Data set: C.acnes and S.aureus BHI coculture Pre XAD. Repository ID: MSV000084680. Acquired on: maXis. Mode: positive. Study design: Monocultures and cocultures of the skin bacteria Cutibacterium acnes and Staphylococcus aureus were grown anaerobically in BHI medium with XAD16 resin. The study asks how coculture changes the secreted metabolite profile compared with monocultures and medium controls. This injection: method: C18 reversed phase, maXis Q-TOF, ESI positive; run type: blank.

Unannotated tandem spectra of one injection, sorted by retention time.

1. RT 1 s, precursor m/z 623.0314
[623.033,100%] | [540.007,97%] |
[477.990,37%] | [558.018,33%] |
[475.994,22%] | [393.972,20%] |
[455.988,18%] | [413.977,13%] |
[415.974,13%] | [541.009,11%] |
[331.954,11%] | [351.961,8%] |
[289.945,7%] | [457.985,6%] |
[353.957,5%] | [478.989,4%] |
[287.950,4%] | [559.022,4%] |
[291.939,4%] | [333.950,4%]

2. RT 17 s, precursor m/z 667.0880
[622.034,100%] | [623.022,21%] |
[540.001,12%] | [448.945,6%] |
[354.938,6%] | [536.815,5%]

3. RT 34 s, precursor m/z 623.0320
[540.005,100%] | [623.031,94%] |
[477.989,39%] | [558.016,35%] |
[475.992,24%] | [393.970,23%] |
[455.988,20%] | [413.975,14%] |
[415.973,12%] | [331.955,12%] |
[541.006,11%] | [351.960,9%] |
[289.943,7%] | [457.984,6%] |
[353.955,5%] | [287.948,5%] |
[559.020,5%] | [329.957,5%] |
[291.938,4%] | [290.926,4%] |
[478.991,4%] | [333.950,4%] |
[395.966,4%] | [391.974,4%] |
[269.937,4%] | [373.966,4%]

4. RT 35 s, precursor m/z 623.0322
[623.034,100%] | [540.007,95%] |
[477.990,40%] | [558.018,32%] |
[393.971,23%] | [475.994,22%] |
[455.989,20%] | [415.973,14%] |
[413.977,13%] | [541.009,11%] |
[331.954,11%] | [351.961,7%] |
[457.985,6%] | [289.944,6%] |
[478.989,5%] | [353.957,5%] |
[329.957,5%] | [559.023,5%] |
[395.969,4%] | [287.948,4%] |
[290.929,4%] | [373.965,4%] |
[291.939,4%]

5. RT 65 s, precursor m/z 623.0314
[540.006,100%] | [623.032,96%] |
[477.990,39%] | [558.017,33%] |
[475.994,24%] | [455.988,22%] |
[393.971,21%] | [415.972,15%] |
[413.979,14%] | [541.008,12%] |
[331.954,11%] | [351.962,9%] |
[457.983,7%] | [289.943,6%] |
[478.992,6%] | [353.956,5%] |
[287.948,5%] | [333.950,5%] |
[395.969,4%] | [290.928,4%] |
[373.964,4%] | [559.019,4%] |
[291.939,4%] | [329.959,4%] |
[269.936,4%]

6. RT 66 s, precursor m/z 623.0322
[623.033,100%] | [540.006,97%] |
[477.989,35%] | [558.017,32%] |
[475.994,23%] | [393.970,21%] |
[455.986,17%] | [413.977,14%] |
[415.973,13%] | [541.010,11%] |
[331.954,11%] | [289.943,8%] |
[351.961,8%] | [457.983,6%] |
[353.956,4%] | [291.938,4%] |
[395.965,4%] | [373.964,3%] |
[290.927,3%]

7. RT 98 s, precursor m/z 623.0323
[540.006,100%] | [623.033,94%] |
[477.989,39%] | [558.017,32%] |
[475.994,22%] | [393.970,21%] |
[455.988,19%] | [415.973,14%] |
[413.977,14%] | [331.954,11%] |
[541.008,11%] | [351.960,8%] |
[289.944,6%] | [478.986,5%] |
[457.985,5%] | [395.967,5%] |
[287.947,4%] | [269.937,4%] |
[290.927,4%] | [559.020,4%] |
[353.956,4%] | [329.958,4%] |
[333.952,4%]

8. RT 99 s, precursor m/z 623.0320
[623.032,100%] | [540.006,99%] |
[477.989,40%] | [558.017,32%] |
[393.971,23%] | [475.995,22%] |
[455.986,22%] | [413.977,15%] |
[415.973,14%] | [541.010,11%] |
[331.954,10%] | [351.960,10%] |
[289.942,8%] | [457.984,6%] |
[353.957,5%] | [287.949,5%] |
[559.020,5%] | [478.988,5%] |
[290.929,4%] | [395.966,4%] |
[373.964,4%] | [291.937,4%]

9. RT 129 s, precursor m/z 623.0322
[540.006,100%] | [623.032,91%] |
[477.989,43%] | [558.017,36%] |
[393.969,23%] | [475.993,23%] |
[455.987,18%] | [413.976,14%] |
[415.974,13%] | [541.008,12%] |
[331.954,12%] | [351.960,8%] |
[289.944,7%] | [457.983,6%] |
[329.959,5%] | [395.966,5%] |
[290.927,5%] | [353.958,5%] |
[291.938,5%] | [478.983,4%] |
[333.949,4%] | [373.964,4%] |
[269.936,4%] | [559.020,4%] |
[125.991,4%] | [287.948,4%] |
[411.981,4%] | [352.944,3%]

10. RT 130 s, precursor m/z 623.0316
[623.033,100%] | [540.006,97%] |
[477.990,38%] | [558.017,33%] |
[393.970,22%] | [475.994,21%] |
[455.989,18%] | [413.977,14%] |
[415.973,14%] | [331.954,11%] |
[541.008,11%] | [351.961,6%] |
[457.985,6%] | [289.942,6%] |
[329.960,5%] | [395.968,5%] |
[353.956,5%] | [287.948,4%] |
[478.986,4%] | [333.950,4%] |
[373.965,4%] | [559.021,4%] |
[311.949,3%]

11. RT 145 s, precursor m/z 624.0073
[622.047,100%] | [540.022,12%] |
[478.009,4%] | [558.031,4%] |
[475.998,2%] | [393.992,2%]

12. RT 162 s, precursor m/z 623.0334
[540.004,100%] | [623.026,95%] |
[477.986,44%] | [558.010,28%] |
[393.969,24%] | [475.990,22%] |
[455.988,20%] | [413.973,14%] |
[415.970,14%] | [331.955,12%] |
[541.010,12%] | [457.992,7%] |
[289.945,7%] | [351.964,6%] |
[478.984,5%] | [395.974,5%] |
[329.965,5%] | [373.965,5%] |
[125.995,4%] | [287.950,4%] |
[353.955,4%] | [559.016,4%] |
[333.950,4%] | [269.932,4%] |
[352.943,4%] | [290.934,4%] |
[291.936,4%] | [292.920,4%] |
[311.954,4%] | [349.963,3%]

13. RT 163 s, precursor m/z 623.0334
[540.008,100%] | [623.032,93%] |
[477.991,38%] | [558.019,32%] |
[475.996,22%] | [393.972,22%] |
[455.990,17%] | [413.978,14%] |
[415.975,14%] | [541.010,11%] |
[331.954,11%] | [351.960,8%] |
[289.945,7%] | [457.986,6%] |
[353.957,5%] | [373.966,5%] |
[291.938,4%] | [287.949,4%] |
[290.929,4%] | [269.938,4%] |
[478.986,4%] | [559.018,4%] |
[329.959,4%] | [333.952,4%] |
[395.967,4%]

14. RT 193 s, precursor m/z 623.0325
[540.005,100%] | [623.031,96%] |
[477.988,39%] | [558.015,33%] |
[475.993,21%] | [393.970,20%] |
[455.985,18%] | [413.975,13%] |
[415.972,12%] | [331.954,11%] |
[541.007,11%] | [351.959,8%] |
[289.943,7%] | [457.982,6%] |
[287.947,5%] | [353.955,4%] |
[559.020,4%] | [395.965,4%] |
[291.938,4%] | [478.988,4%]

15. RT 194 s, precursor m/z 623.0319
[540.006,100%] | [623.032,96%] |
[477.989,41%] | [558.016,36%] |
[393.970,24%] | [475.994,23%] |
[455.987,21%] | [413.976,17%] |
[415.972,15%] | [331.954,15%] |
[541.007,13%] | [351.959,9%] |
[289.944,8%] | [457.982,7%] |
[559.020,5%] | [290.928,5%] |
[395.966,5%] | [353.955,5%] |
[287.947,5%] | [478.988,5%] |
[333.949,4%] | [373.964,4%] |
[291.938,4%] | [269.937,4%] |
[329.957,4%] | [125.991,4%] |
[349.965,4%]

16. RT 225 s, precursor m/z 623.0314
[540.007,100%] | [623.033,99%] |
[477.990,41%] | [558.018,34%] |
[455.987,22%] | [393.971,22%] |
[475.995,20%] | [413.977,15%] |
[331.953,13%] | [415.973,13%] |
[541.010,10%] | [351.962,8%] |
[457.985,7%] | [289.943,6%] |
[353.956,5%] | [329.961,5%] |
[559.018,5%] | [291.940,5%] |
[287.947,4%] | [311.949,4%] |
[478.983,4%] | [395.967,4%] |
[290.929,4%] | [204.974,4%] |
[269.936,4%] | [333.950,4%]

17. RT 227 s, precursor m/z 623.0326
[623.032,100%] | [540.007,96%] |
[477.990,36%] | [558.016,31%] |
[393.971,23%] | [475.993,22%] |
[455.986,17%] | [413.978,17%] |
[415.973,13%] | [331.954,12%] |
[541.010,11%] | [351.961,9%] |
[289.944,6%] | [457.983,6%] |
[395.965,5%] | [353.958,5%] |
[291.939,4%] | [333.950,4%] |
[287.946,4%] | [269.937,4%] |
[559.022,4%] | [329.957,4%] |
[391.976,4%] | [478.989,4%]

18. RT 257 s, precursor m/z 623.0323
[540.007,100%] | [623.031,96%] |
[477.991,35%] | [558.018,32%] |
[475.995,22%] | [393.972,21%] |
[455.989,18%] | [413.977,13%] |
[541.010,13%] | [331.955,13%] |
[415.973,11%] | [351.961,7%] |
[289.944,5%] | [457.984,5%] |
[291.939,5%] | [478.992,4%] |
[287.951,4%] | [269.939,4%] |
[373.966,4%] | [353.957,4%] |
[290.929,4%]

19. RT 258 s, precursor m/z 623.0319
[540.007,100%] | [623.033,94%] |
[477.989,40%] | [558.016,35%] |
[393.971,24%] | [475.993,22%] |
[455.988,21%] | [413.976,15%] |
[415.972,15%] | [541.011,13%] |
[331.954,11%] | [351.961,10%] |
[289.944,7%] | [457.985,7%] |
[478.988,5%] | [353.956,4%] |
[269.939,4%] | [333.951,4%] |
[287.948,4%] | [329.960,4%] |
[290.927,4%] | [395.966,4%] |
[373.965,4%]

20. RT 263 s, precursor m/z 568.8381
[230.115,100%] | [468.249,19%] |
[231.112,14%] | [226.117,11%] |
[339.204,11%] | [227.125,10%] |
[213.089,9%] | [183.150,9%] |
[243.139,7%] | [356.229,6%] |
[329.182,5%] | [186.122,5%] |
[193.063,5%] | [129.102,5%] |
[538.367,5%] | [186.074,4%] |
[566.352,4%] | [200.174,4%] |
[343.187,4%] | [97.035,3%] |
[200.099,3%] | [286.101,3%] |
[426.159,3%] | [469.250,3%] |
[186.170,3%] | [134.028,3%] |
[258.153,3%] | [270.147,3%] |
[274.876,3%] | [341.212,3%] |
[421.076,3%] | [199.069,3%] |
[201.121,3%] | [152.057,3%] |
[563.302,3%] | [130.052,3%]

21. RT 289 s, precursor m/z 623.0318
[540.005,100%] | [623.031,94%] |
[477.989,41%] | [558.016,37%] |
[475.993,24%] | [393.969,22%] |
[455.986,19%] | [415.973,14%] |
[413.977,14%] | [541.009,13%] |
[331.954,11%] | [351.961,9%] |
[289.943,8%] | [457.985,8%] |
[287.947,5%] | [353.955,5%] |
[373.964,5%] | [478.985,5%] |
[329.957,5%] | [291.940,4%] |
[269.937,4%] | [395.965,4%] |
[391.973,4%] | [411.980,4%] |
[290.928,4%] | [125.991,3%]

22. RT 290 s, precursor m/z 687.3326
[229.154,100%] | [217.084,33%] |
[230.158,19%] | [440.250,17%] |
[212.102,14%] | [343.195,11%] |
[534.220,10%] | [288.117,8%] |
[535.220,7%] | [314.158,7%] |
[189.085,7%] | [183.153,7%] |
[332.116,7%] | [647.301,6%] |
[441.245,5%] | [213.084,5%] |
[605.267,4%] | [472.203,4%] |
[195.071,4%] | [423.219,4%] |
[202.122,4%] | [554.329,4%] |
[419.205,4%] | [100.077,4%] |
[516.203,4%] | [601.259,4%] |
[457.254,4%] | [648.297,4%] |
[505.199,4%] | [173.100,3%] |
[217.118,3%] | [437.165,3%] |
[184.111,3%] | [312.121,3%] |
[470.204,3%] | [685.238,3%]

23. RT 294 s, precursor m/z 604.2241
[229.097,100%] | [184.074,27%] |
[120.080,15%] | [183.091,12%] |
[149.064,12%] | [148.061,10%] |
[265.096,9%] | [241.080,8%] |
[185.085,7%] | [231.113,7%] |
[536.151,7%] | [167.084,7%] |
[126.096,7%] | [227.118,7%] |
[130.113,6%] | [183.146,6%] |
[329.188,6%] | [260.098,6%] |
[159.088,6%] | [212.117,6%] |
[460.754,6%] | [259.086,5%]

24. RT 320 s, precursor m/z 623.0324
[623.032,100%] | [540.006,100%] |
[477.989,37%] | [558.016,32%] |
[455.987,21%] | [475.994,21%] |
[393.969,19%] | [413.977,14%] |
[541.006,12%] | [415.971,11%] |
[331.953,11%] | [457.982,8%] |
[351.960,8%] | [289.941,8%] |
[291.938,5%] | [287.947,4%] |
[290.926,4%] | [353.955,4%] |
[373.962,4%]

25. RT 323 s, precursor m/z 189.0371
[169.035,100%] | [151.026,24%] |
[170.038,16%] | [167.053,11%] |
[149.047,10%] | [130.055,4%] |
[136.951,3%] | [115.050,3%] |
[149.081,3%]

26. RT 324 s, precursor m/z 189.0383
[169.038,100%] | [154.966,11%] |
[167.059,11%] | [170.038,9%] |
[149.044,8%] | [133.013,6%] |
[129.107,6%] | [131.973,5%] |
[151.026,5%] | [165.022,5%] |
[152.024,5%]

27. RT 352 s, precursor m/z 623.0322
[540.005,100%] | [623.031,95%] |
[477.989,38%] | [558.017,34%] |
[475.992,24%] | [393.970,21%] |
[455.987,21%] | [413.978,15%] |
[415.973,14%] | [331.954,11%] |
[541.008,11%] | [351.962,10%] |
[289.943,8%] | [457.982,7%] |
[559.022,5%] | [478.986,5%] |
[329.957,4%] | [125.993,4%] |
[333.946,4%] | [291.938,4%] |
[395.966,4%] | [353.956,4%] |
[269.937,4%] | [287.947,4%] |
[311.946,4%] | [290.928,4%] |
[349.966,4%]

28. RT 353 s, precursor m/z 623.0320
[623.032,100%] | [540.005,97%] |
[477.989,36%] | [558.017,31%] |
[475.992,22%] | [393.970,21%] |
[455.987,18%] | [413.976,15%] |
[415.973,13%] | [541.007,13%] |
[331.953,12%] | [351.961,9%] |
[289.945,7%] | [457.983,7%] |
[287.947,5%] | [478.988,5%] |
[559.018,5%] | [329.959,4%] |
[333.947,4%] | [290.929,4%] |
[269.938,4%] | [353.956,4%] |
[373.963,4%] | [291.939,4%] |
[125.991,3%]

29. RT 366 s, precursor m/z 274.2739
[274.275,100%] | [184.076,10%] |
[256.262,9%] | [202.084,6%] |
[257.265,5%] | [106.088,4%] |
[130.067,3%] | [240.068,3%] |
[230.249,3%] | [102.092,2%] |
[221.099,2%] | [163.115,2%] |
[156.082,2%] | [198.049,2%] |
[131.064,2%] | [184.030,2%] |
[197.123,2%] | [261.148,2%]

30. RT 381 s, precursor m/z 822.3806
[274.094,100%] | [204.086,43%] |
[383.226,43%] | [229.158,22%] |
[292.101,19%] | [196.063,15%] |
[186.077,14%] | [275.098,13%] |
[790.417,12%] | [197.046,11%] |
[230.124,10%] | [213.090,9%] |
[166.055,8%] | [261.127,8%] |
[214.066,8%] | [728.391,8%] |
[169.135,7%] | [232.078,7%] |
[384.233,7%] | [627.364,6%] |
[179.032,6%] | [177.129,6%] |
[516.248,6%] | [101.072,6%] |
[138.055,6%] | [446.201,6%] |
[495.185,5%] | [536.225,5%] |
[414.268,5%] | [126.058,5%] |
[144.061,5%] | [276.087,5%] |
[309.034,5%] | [511.259,5%] |
[167.036,5%] | [102.057,5%]

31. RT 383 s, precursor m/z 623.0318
[623.032,100%] | [540.006,97%] |
[477.989,42%] | [558.017,34%] |
[475.993,23%] | [455.988,20%] |
[393.971,20%] | [413.976,14%] |
[415.972,14%] | [541.008,14%] |
[331.954,9%] | [289.944,7%] |
[351.959,7%] | [478.990,6%] |
[457.982,6%] | [269.936,6%] |
[290.926,5%] | [373.967,5%] |
[353.955,5%] | [287.948,5%] |
[559.023,5%] | [311.947,4%] |
[395.970,4%] | [309.951,4%] |
[352.946,4%] | [416.960,4%] |
[411.979,4%]

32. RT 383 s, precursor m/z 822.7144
[274.092,100%] | [229.154,34%] |
[292.102,26%] | [204.087,25%] |
[186.076,20%] | [383.225,18%] |
[275.096,14%] | [790.415,11%] |
[256.081,11%] | [167.034,9%] |
[155.078,8%] | [238.069,7%] |
[622.037,6%] | [197.042,6%] |
[205.087,6%] | [627.358,6%] |
[244.122,6%] | [150.059,6%] |
[201.124,6%] | [495.178,6%] |
[126.057,5%] | [286.182,5%] |
[530.291,5%] | [225.091,5%] |
[230.161,5%] | [401.215,5%] |
[198.049,5%] | [628.359,5%] |
[176.062,5%] | [399.092,5%] |
[211.146,5%] | [791.415,5%] |
[214.067,5%] | [165.095,5%] |
[629.326,5%] | [232.071,4%]

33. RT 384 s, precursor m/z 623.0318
[540.006,100%] | [623.032,88%] |
[477.989,40%] | [558.018,31%] |
[475.994,24%] | [393.970,21%] |
[455.989,21%] | [413.979,15%] |
[415.973,14%] | [541.009,13%] |
[331.955,11%] | [351.959,10%] |
[289.944,7%] | [395.967,6%] |
[478.987,6%] | [457.980,5%] |
[333.949,5%] | [287.949,4%] |
[290.928,4%] | [329.960,4%] |
[353.953,4%] | [274.930,4%] |
[125.991,4%]

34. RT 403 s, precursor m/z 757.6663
[490.159,100%] | [176.037,81%] |
[247.074,66%] | [229.119,40%] |
[201.123,33%] | [264.104,29%] |
[375.134,25%] | [219.078,24%] |
[199.179,23%] | [200.103,22%] |
[244.090,20%] | [284.158,19%] |
[357.122,17%] | [129.103,17%] |
[603.244,17%] | [491.167,15%] |
[229.067,14%] | [472.147,14%] |
[426.165,13%] | [248.075,12%] |
[315.133,12%] | [165.070,12%] |
[376.133,12%] | [311.132,11%] |
[227.178,11%] | [473.140,11%] |
[385.209,10%] | [147.115,10%] |
[183.074,10%] | [286.142,10%] |
[342.206,9%] | [229.154,9%] |
[512.267,9%] | [575.249,9%] |
[227.062,9%] | [265.102,9%]

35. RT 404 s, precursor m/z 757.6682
[176.037,100%] | [490.158,83%] |
[247.074,66%] | [264.101,47%] |
[201.123,42%] | [244.092,37%] |
[375.134,34%] | [219.080,30%] |
[229.120,30%] | [357.121,26%] |
[472.147,23%] | [284.157,19%] |
[200.102,18%] | [603.248,18%] |
[129.103,17%] | [491.158,16%] |
[199.182,14%] | [315.130,14%] |
[311.135,13%] | [342.197,13%] |
[385.213,13%] | [357.174,12%] |
[286.141,12%] | [298.103,12%] |
[227.174,12%] | [426.167,11%] |
[189.084,11%] | [230.120,10%] |
[473.138,10%] | [229.062,10%] |
[376.140,10%] | [302.171,10%] |
[575.256,10%] | [651.421,10%] |
[409.130,9%] | [376.251,8%]

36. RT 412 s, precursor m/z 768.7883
[346.143,100%] | [318.149,88%] |
[233.060,48%] | [176.039,31%] |
[129.101,25%] | [300.137,24%] |
[143.120,24%] | [327.244,24%] |
[459.229,20%] | [305.182,19%] |
[204.137,18%] | [452.258,16%] |
[282.142,16%] | [319.155,13%] |
[511.358,13%] | [347.155,11%] |
[460.228,10%] | [242.148,10%] |
[186.124,10%] | [199.179,10%] |
[709.358,10%] | [242.189,10%] |
[254.148,10%] | [309.179,8%] |
[226.118,8%] | [695.482,8%] |
[230.114,8%] | [582.396,7%] |
[236.144,7%] | [696.497,7%] |
[355.232,7%] | [320.147,7%] |
[341.243,7%] | [395.230,7%] |
[348.135,7%] | [530.262,6%]

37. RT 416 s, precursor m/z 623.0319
[540.005,100%] | [623.030,90%] |
[477.988,42%] | [558.015,35%] |
[475.993,26%] | [393.970,25%] |
[455.987,20%] | [413.977,17%] |
[415.969,14%] | [331.954,13%] |
[541.006,13%] | [351.959,8%] |
[289.942,7%] | [373.964,7%] |
[287.947,5%] | [290.928,5%] |
[333.947,5%] | [559.018,5%] |
[457.982,5%] | [353.954,4%] |
[329.957,4%] | [478.985,4%] |
[125.990,4%] | [291.938,4%] |
[269.938,4%] | [395.963,4%] |
[309.950,4%] | [245.938,3%] |
[371.969,3%] | [349.966,3%]

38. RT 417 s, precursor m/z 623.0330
[623.031,100%] | [540.005,99%] |
[477.988,41%] | [558.015,32%] |
[475.995,27%] | [393.969,22%] |
[455.988,19%] | [415.972,14%] |
[413.977,14%] | [541.009,11%] |
[331.953,11%] | [351.960,9%] |
[289.943,8%] | [457.984,7%] |
[559.019,6%] | [353.955,6%] |
[478.990,6%] | [125.992,5%] |
[395.968,5%] | [287.950,5%] |
[291.938,4%] | [373.967,4%] |
[269.934,4%] | [411.983,4%] |
[329.958,4%] | [333.951,4%] |
[290.926,4%] | [352.944,4%] |
[309.952,4%] | [349.965,4%]

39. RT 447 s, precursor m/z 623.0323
[540.006,100%] | [623.031,91%] |
[477.988,43%] | [558.016,34%] |
[475.992,26%] | [455.987,24%] |
[393.970,23%] | [413.976,16%] |
[415.971,16%] | [541.007,13%] |
[331.954,11%] | [351.959,8%] |
[289.944,7%] | [353.954,6%] |
[457.985,6%] | [311.945,4%] |
[373.968,4%] | [291.939,4%] |
[559.018,4%] | [478.992,4%] |
[269.936,4%] | [395.965,4%] |
[329.958,4%] | [125.991,4%] |
[391.975,4%] | [333.948,3%]

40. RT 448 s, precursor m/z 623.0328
[540.007,100%] | [623.033,86%] |
[477.989,34%] | [558.016,27%] |
[475.993,23%] | [393.969,23%] |
[455.988,21%] | [413.976,15%] |
[331.954,12%] | [541.009,12%] |
[415.971,11%] | [351.958,7%] |
[329.959,7%] | [289.945,6%] |
[457.984,6%] | [287.949,6%] |
[395.966,6%] | [353.956,5%] |
[373.964,4%] | [269.940,4%] |
[204.973,4%] | [559.024,4%] |
[292.924,4%] | [478.988,4%] |
[333.949,4%] | [291.939,3%] |
[391.976,3%] | [352.945,3%] |
[247.932,3%] | [290.927,3%] |
[274.932,3%]
